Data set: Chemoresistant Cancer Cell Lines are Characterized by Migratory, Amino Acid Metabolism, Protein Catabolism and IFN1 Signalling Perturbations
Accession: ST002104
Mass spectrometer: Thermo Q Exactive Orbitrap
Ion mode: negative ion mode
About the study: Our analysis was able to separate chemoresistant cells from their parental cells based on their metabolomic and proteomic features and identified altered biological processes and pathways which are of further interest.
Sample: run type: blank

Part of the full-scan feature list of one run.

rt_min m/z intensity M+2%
11.44 223.7615 1.5e5 -
11.44 92.0672 1.3e5 -
11.44 296.7062 1.3e5 -
11.44 186.8310 1.2e5 -
11.44 116.8855 1.2e5 -
11.44 115.0398 1.1e5 -
11.45 129.0190 1.5e5 -
11.45 173.0451 1.2e5 -
11.45 125.8931 1.2e5 -
11.47 160.9492 1.2e5 -
11.48 587.2011 1.7e5 -
11.48 294.8291 1.5e5 -
11.48 91.0398 1.2e5 -
11.48 116.9300 9.1e4 -
11.50 203.8023 3.1e5 -
11.50 414.6244 2.2e5 -
11.50 114.9171 1.4e5 -
11.50 307.7605 1.4e5 -
11.50 114.9120 1.4e5 -
11.51 203.8140 3.7e5 -
11.51 338.7137 1.6e5 -
11.53 205.8581 2.7e5 -
11.53 585.2046 1.6e5 -
11.53 265.1473 1.6e5 -
11.53 206.9497 1.5e5 -
11.53 314.1238 1.4e5 -
11.54 250.0362 3.6e5 -
11.54 186.9052 2.1e5 -
11.54 263.7775 2.0e5 -
11.54 105.9389 1.5e5 -
11.54 171.1386 1.3e5 -
11.56 515.3275 5.2e5 -
11.56 234.7737 1.9e5 -
11.56 213.8378 1.3e5 -
11.57 143.9187 4.3e5 -
11.59 261.7802 7.6e5 -
11.59 414.5894 2.2e5 -
11.59 212.8101 1.6e5 -
11.59 187.8391 1.4e5 -
11.60 222.8036 2.6e5 -
11.60 238.1082 2.0e5 -
11.60 123.8969 1.9e5 -
11.60 288.1562 1.8e5 -
11.60 357.6804 1.8e5 -
11.60 307.7606 1.5e5 -
11.60 204.8981 1.4e5 -
11.60 210.8629 1.1e5 -
11.62 269.7452 1.2e5 -
11.62 119.9430 1.1e5 -
11.63 163.8817 3.7e5 -
11.63 299.7633 2.5e5 -
11.63 311.7359 1.7e5 -
11.63 173.0450 9.5e4 -
11.65 212.8447 1.7e5 -
11.65 159.0658 1.2e5 -
11.65 114.8929 1.2e5 -
11.66 157.0502 4.0e5 -
11.68 205.8057 2.2e5 -
11.68 203.8187 2.0e5 -
11.68 382.7014 1.7e5 -
11.69 741.5008 1.4e5 -
11.71 206.0463 3.6e5 -
11.71 177.0918 1.6e5 -
11.73 214.7865 1.7e5 -
11.73 483.5946 1.4e5 -
11.73 92.0673 1.1e5 -
11.74 129.0190 1.4e5 -
11.76 141.9493 2.1e5 -
11.76 237.1238 1.9e5 -
11.76 338.7137 1.5e5 -
11.76 390.6648 1.2e5 -
11.76 241.2168 1.1e5 -
11.77 294.7106 1.3e5 -
11.77 232.8072 9.5e4 -
11.80 188.8289 1.6e5 -
11.80 585.2032 1.3e5 -
11.80 216.8597 1.2e5 -
11.80 171.1385 1.0e5 -
11.80 116.9591 1.0e5 -
11.82 124.9051 1.9e5 -
11.83 220.7902 2.8e5 -
11.83 269.7453 2.3e5 -
11.83 256.2359 2.0e5 -
11.83 123.8980 1.7e5 -
11.83 292.0105 1.7e5 -
11.83 121.0292 1.6e5 -
11.83 332.6385 1.6e5 -
11.83 156.9429 1.4e5 -
11.83 126.9031 1.2e5 -
11.83 119.0347 1.2e5 -
11.83 171.1024 1.1e5 -
11.85 167.0575 4.3e5 -
11.85 118.9014 1.5e5 -
11.85 125.8929 1.1e5 -
11.86 90.9712 1.6e5 -
11.86 272.0181 1.0e5 -
11.88 561.5618 1.7e5 -
11.88 189.8369 1.3e5 -
11.88 154.9301 1.3e5 -
11.88 114.8930 1.1e5 -
11.89 139.0067 1.5e5 -
11.92 453.3351 1.2e5 -
11.92 140.9779 1.1e5 -
11.92 245.9862 9.9e4 -
11.95 205.8003 2.4e5 -
11.95 203.8029 2.2e5 -
11.95 205.8578 1.9e5 -
11.95 138.9260 1.8e5 -
11.95 159.0658 1.4e5 -
11.97 194.8764 2.5e5 -
11.97 382.7014 1.8e5 -
11.97 290.0285 1.7e5 -
11.97 414.5901 1.6e5 -
11.97 125.8929 1.2e5 -
11.98 192.8787 2.8e5 -
11.98 587.2016 2.0e5 -
11.98 338.7140 1.6e5 -
11.98 119.9431 1.4e5 -
11.98 225.1490 1.2e5 -
12.00 338.6521 4.3e5 -
12.00 203.8185 3.0e5 -
12.00 308.0142 1.4e5 -
12.01 536.4465 4.5e5 -
12.01 630.3498 3.2e5 -
12.01 494.5918 2.2e5 -
12.01 205.7922 1.3e5 -
12.03 115.0034 1.5e5 -
12.03 187.8389 1.2e5 -
12.03 180.8129 1.0e5 -
12.04 205.8675 3.4e5 -
12.04 203.8688 3.4e5 -
12.04 130.9309 1.7e5 -
12.04 237.1238 1.5e5 -
12.04 207.8644 1.4e5 -
12.06 118.9333 3.7e5 -
12.06 410.5941 1.6e5 -
12.06 288.1562 1.6e5 -
12.06 92.0673 1.4e5 -
12.06 234.8046 1.3e5 -
12.06 114.8878 1.3e5 -
12.06 115.0398 1.3e5 -
12.07 114.9050 2.4e5 -
12.07 204.8977 1.9e5 -
12.07 173.0452 1.5e5 -
12.09 311.7356 1.8e5 -
12.09 177.0916 1.6e5 -
12.09 204.9129 1.4e5 -
12.10 203.8141 3.2e5 -
12.10 90.9712 1.6e5 -
12.10 186.8308 1.3e5 -
12.12 121.0293 1.8e5 -
12.12 185.1052 1.8e5 -
12.12 212.8447 1.6e5 -
12.12 213.8382 1.6e5 -
12.12 741.5020 1.3e5 -
12.12 178.8573 9.3e4 -
12.13 95.9800 1.0e5 -
12.15 172.9575 1.8e5 -
12.15 585.2029 1.5e5 -
12.15 114.8873 1.2e5 -
12.15 199.1333 1.2e5 -
12.17 205.8163 2.5e5 -
12.17 626.3548 2.5e5 -
12.18 119.9431 1.6e5 -
12.18 117.0191 1.2e5 -
12.20 129.0191 1.6e5 -
12.20 189.8369 1.2e5 -
12.20 102.0558 1.0e5 -
12.21 307.7608 1.6e5 -
12.21 119.9514 1.3e5 -
12.23 159.0660 1.9e5 -
12.23 513.2484 1.5e5 -
12.24 203.8083 1.6e5 -
12.24 154.9303 1.4e5 -
12.24 235.1698 1.4e5 -
12.24 114.8927 1.2e5 -
12.26 428.5598 6.3e5 -
12.26 171.1386 1.0e5 -
12.27 177.0918 1.3e5 -
12.27 232.7185 1.2e5 -
12.29 226.7990 2.2e5 -
12.30 628.3525 2.5e5 -
12.30 205.8002 1.5e5 -
12.32 176.9106 1.3e5 -
12.32 214.7865 1.3e5 -
12.32 180.8128 1.2e5 -
12.33 156.9429 1.5e5 -
12.35 278.7107 2.6e5 -
12.35 188.8286 1.7e5 -
12.36 222.8985 2.5e5 -
12.36 414.6243 2.2e5 -
12.36 426.5623 2.0e5 -
12.36 212.8106 1.7e5 -
12.36 288.1560 1.5e5 -
12.36 123.8970 1.4e5 -
12.36 199.1338 9.7e4 -
12.36 121.0405 9.2e4 -
12.38 232.7391 2.3e5 -
12.38 235.1698 1.4e5 -
12.39 436.5509 2.0e5 -
12.39 228.2044 1.7e5 -
12.41 538.4439 1.3e5 -
12.42 175.0608 3.8e5 -
12.42 396.6583 1.8e5 -
12.42 173.0451 1.8e5 -
12.42 173.0816 1.6e5 -
12.44 286.8734 2.8e5 -
12.44 143.9189 1.3e5 -
12.44 125.8929 1.1e5 -
12.45 312.0107 2.6e5 -
12.45 115.0034 1.3e5 -
12.45 272.0186 1.3e5 -
12.47 632.3474 2.3e5 -
12.47 198.9198 1.1e5 -
12.48 119.9514 1.0e5 -
12.50 105.9389 1.3e5 -
12.52 224.8977 1.6e5 -
12.52 513.2495 1.3e5 -
12.52 143.1072 1.3e5 -
12.52 338.7137 1.2e5 -
12.53 203.8141 2.7e5 -
12.53 288.8704 1.5e5 -
12.53 176.9110 1.1e5 -
12.55 205.8647 2.8e5 -
12.55 114.9150 1.5e5 -
12.55 214.7865 1.2e5 -
12.58 203.8667 2.9e5 -
12.58 237.1237 1.5e5 -
12.58 327.6895 1.4e5 -
12.59 563.5595 1.5e5 -
12.59 119.9429 1.3e5 -
12.61 205.8056 1.8e5 -
12.61 311.7357 1.4e5 -
12.62 176.8171 1.3e5 -
12.64 256.2360 1.6e5 -
12.64 139.0068 1.2e5 -
12.65 185.1053 1.9e5 -
12.65 487.3046 1.6e5 -
12.65 480.8000 1.2e5 -
12.67 442.8056 1.3e5 -
12.68 268.8713 2.1e5 -
12.68 202.1527 1.9e5 -
12.68 213.8380 1.3e5 -
12.70 434.5530 5.1e5 -
12.70 180.8127 1.7e5 -
12.70 123.8978 1.6e5 -
12.70 396.6579 1.5e5 -
12.70 125.9063 9.5e4 -
12.71 205.8117 3.5e5 -
12.71 289.9006 1.3e5 -
12.71 129.0192 1.3e5 -
12.73 251.7797 1.9e5 -
12.73 205.7948 1.7e5 -
12.73 125.9053 1.2e5 -
12.73 140.9169 1.1e5 -
12.74 232.7951 2.0e5 -
12.74 176.9108 1.2e5 -
12.74 116.9114 9.2e4 -
12.76 429.9193 1.1e5 -
12.79 306.0760 2.6e5 -
12.79 291.8958 1.4e5 -
12.79 357.8586 1.3e5 -
12.79 96.9772 1.1e5 -
12.80 242.8919 2.3e5 -
12.80 460.8064 2.0e5 -
12.80 220.7903 1.9e5 -
12.80 237.1239 1.2e5 -
12.82 205.8644 2.7e5 -
12.83 203.8679 3.1e5 -
12.83 203.8140 3.0e5 -
12.83 247.7834 2.0e5 -
12.83 215.8357 1.9e5 -
12.83 426.5627 1.8e5 -
12.83 292.7327 1.6e5 -
12.83 143.1075 1.6e5 -
12.83 180.8127 1.3e5 -
12.83 126.9030 1.2e5 -
12.83 87.0086 1.0e5 -
12.85 374.8349 2.3e5 -
12.85 159.0661 1.3e5 -
12.86 232.7875 3.1e5 -
12.86 174.9126 2.3e5 -
12.86 458.8099 2.3e5 -
12.86 332.6386 1.7e5 -
12.86 171.1386 1.6e5 -
12.86 228.2046 1.2e5 -
12.88 276.7132 3.5e5 -
12.88 205.8163 2.6e5 -
12.88 139.9505 1.8e5 -
12.88 232.7321 1.7e5 -
12.88 324.8730 1.5e5 -
12.89 440.8075 3.3e5 -
12.89 367.8560 2.7e5 -
12.89 228.9573 1.3e5 -
12.91 376.8562 3.0e5 -
12.91 356.8602 2.2e5 -
12.91 382.7010 1.3e5 -
12.95 436.5508 1.9e5 -
12.95 480.7994 1.8e5 -
12.95 157.1231 1.7e5 -
12.95 280.7087 1.5e5 -
12.95 180.8127 1.4e5 -
12.95 176.9107 1.1e5 -
12.97 458.8092 1.6e5 -
12.97 134.8470 1.3e5 -
12.97 121.0405 9.4e4 -
12.99 238.1083 1.2e5 -
12.99 188.8287 1.0e5 -
13.00 387.8514 2.8e5 -
13.00 157.0503 2.2e5 -
13.00 334.8707 1.5e5 -
13.00 114.9107 1.3e5 -
13.00 130.9309 1.3e5 -
13.00 429.9189 9.4e4 -
13.02 242.8918 1.5e5 -
13.02 177.0918 1.4e5 -
13.03 205.7944 1.7e5 -
13.03 144.9808 1.5e5 -
13.03 171.1024 9.6e4 -
13.05 240.7533 2.2e5 -
13.05 515.8063 2.1e5 -
13.05 235.1698 1.2e5 -
13.06 314.8733 3.2e5 -
13.06 473.8200 2.5e5 -
13.06 312.8836 9.8e4 -
13.06 95.9800 9.4e4 -
13.08 388.8503 2.7e5 -
13.08 144.9691 1.8e5 -
13.08 232.7319 1.5e5 -
13.08 114.9148 1.5e5 -
13.08 132.8844 1.3e5 -
13.09 205.8649 2.7e5 -
13.09 420.8378 2.6e5 -
13.09 205.8057 2.3e5 -
13.09 232.8022 1.9e5 -
13.09 234.7289 1.4e5 -
13.09 114.8919 1.4e5 -
13.09 203.8082 1.4e5 -
13.09 134.8511 1.2e5 -
13.11 310.7513 1.7e5 -
13.11 134.8544 1.6e5 -
13.11 105.9389 1.3e5 -
13.12 430.8369 1.9e5 -
13.14 144.9812 1.7e5 -
13.14 132.8776 1.6e5 -
13.14 123.8980 1.5e5 -
13.14 311.7354 1.2e5 -
13.14 143.1073 1.1e5 -
13.15 204.8976 2.1e5 -
13.15 215.8361 1.5e5 -
13.17 115.0034 2.1e5 -
13.17 156.9427 1.7e5 -
13.17 213.8380 1.6e5 -
13.17 312.0107 1.5e5 -
13.17 338.7144 1.4e5 -
13.18 170.9966 1.4e5 -
13.18 126.9032 1.3e5 -
13.20 323.8752 1.1e5 -
13.21 280.7086 1.7e5 -
13.24 453.8495 2.5e5 -
13.26 256.2360 2.7e5 -
13.26 515.8497 2.2e5 -
13.26 294.9198 1.9e5 -
13.26 118.9017 1.5e5 -
13.26 247.7838 1.4e5 -
13.27 526.8363 3.0e5 -
13.27 96.9879 2.7e5 -
13.27 791.7412 2.2e5 -
13.29 129.0554 2.1e5 -
13.30 205.8163 2.4e5 -
13.30 134.8824 1.9e5 -
13.30 132.8779 1.8e5 -
13.30 232.7239 1.7e5 -
13.32 267.7474 2.4e5 -
13.32 294.7305 2.2e5 -
13.32 187.0971 1.8e5 -
13.32 124.9052 1.7e5 -
13.32 318.6893 1.6e5 -
13.32 240.7535 1.6e5 -
13.32 325.9035 1.5e5 -
13.32 92.0671 1.1e5 -
13.33 561.5622 1.3e5 -
13.35 844.7248 2.4e5 -
13.35 202.1528 2.0e5 -
13.35 372.2211 1.7e5 -
13.35 235.1695 1.4e5 -
13.35 114.8874 1.4e5 -
13.37 908.7048 2.3e5 -
13.37 157.0503 1.6e5 -
13.37 100.9741 1.4e5 -
13.38 494.5916 2.8e5 -
13.38 299.7634 2.0e5 -
13.38 118.9333 1.8e5 -
13.38 205.7982 1.8e5 -
13.38 134.8472 1.7e5 -
13.38 125.8929 1.1e5 -
13.40 158.8509 2.0e5 -
13.41 242.8920 2.2e5 -
13.41 307.7259 2.0e5 -
13.41 683.4379 2.0e5 -
